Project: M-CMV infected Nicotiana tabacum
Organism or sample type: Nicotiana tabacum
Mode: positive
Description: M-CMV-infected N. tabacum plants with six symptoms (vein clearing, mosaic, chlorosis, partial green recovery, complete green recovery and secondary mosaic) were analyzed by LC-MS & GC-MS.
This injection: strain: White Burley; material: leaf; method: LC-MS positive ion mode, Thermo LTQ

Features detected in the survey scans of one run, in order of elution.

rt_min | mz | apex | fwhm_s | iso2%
5.33 | 599.4 | 1.2e4 | 4 | -
5.34 | 322.2 | 6.3e4 | 3 | -
5.34 | 370.2 | 1.8e4 | 2 | -
5.34 | 923.8 | 1.6e4 | 8 | -
5.34 | 621.4 | 1.6e4 | 3 | -
5.34 | 825.9 | 1.5e4 | 5 | -
5.34 | 634.7 | 1.5e4 | 5 | -
5.34 | 600.3 | 1.3e4 | 3 | -
5.34 | 999.6 | 1.2e4 | 3 | -
5.34 | 483.5 | 1.2e4 | 3 | -
5.34 | 894.7 | 1.8e4 | 5 | -
5.34 | 971.8 | 1.4e4 | 2 | -
5.35 | 440.5 | 2.9e4 | 3 | -
5.35 | 879.3 | 2.7e4 | 6 | -
5.35 | 766.1 | 2.3e4 | 13 | -
5.35 | 655.5 | 1.2e4 | 5 | -
5.35 | 901.6 | 1.2e4 | 7 | -
5.36 | 421.4 | 5.0e4 | 2 | -
5.36 | 906.0 | 2.6e4 | 6 | -
5.36 | 862.6 | 1.6e4 | 4 | -
5.36 | 982.0 | 1.6e4 | 4 | -
5.36 | 705.9 | 2.5e4 | 8 | -
5.36 | 698.4 | 1.3e4 | 3 | -
5.36 | 829.8 | 1.1e4 | 5 | -
5.37 | 550.8 | 6.6e4 | 1 | -
5.37 | 631.7 | 4.8e4 | 6 | -
5.37 | 881.5 | 3.6e4 | 3 | -
5.37 | 859.7 | 2.3e4 | 9 | -
5.37 | 212.2 | 2.3e4 | 2 | -
5.37 | 274.2 | 2.1e4 | 6 | -
5.37 | 431.2 | 1.6e4 | 3 | -
5.37 | 837.0 | 1.5e4 | 4 | -
5.37 | 917.6 | 1.5e4 | 8 | -
5.37 | 235.3 | 1.3e4 | 3 | -
5.37 | 913.9 | 1.2e4 | 8 | -
5.37 | 374.1 | 1.2e4 | 4 | -
5.37 | 553.4 | 1.1e4 | 5 | -
5.38 | 276.2 | 2.1e4 | 8 | -
5.38 | 118.2 | 1.5e4 | 4 | -
5.38 | 774.8 | 1.3e4 | 7 | -
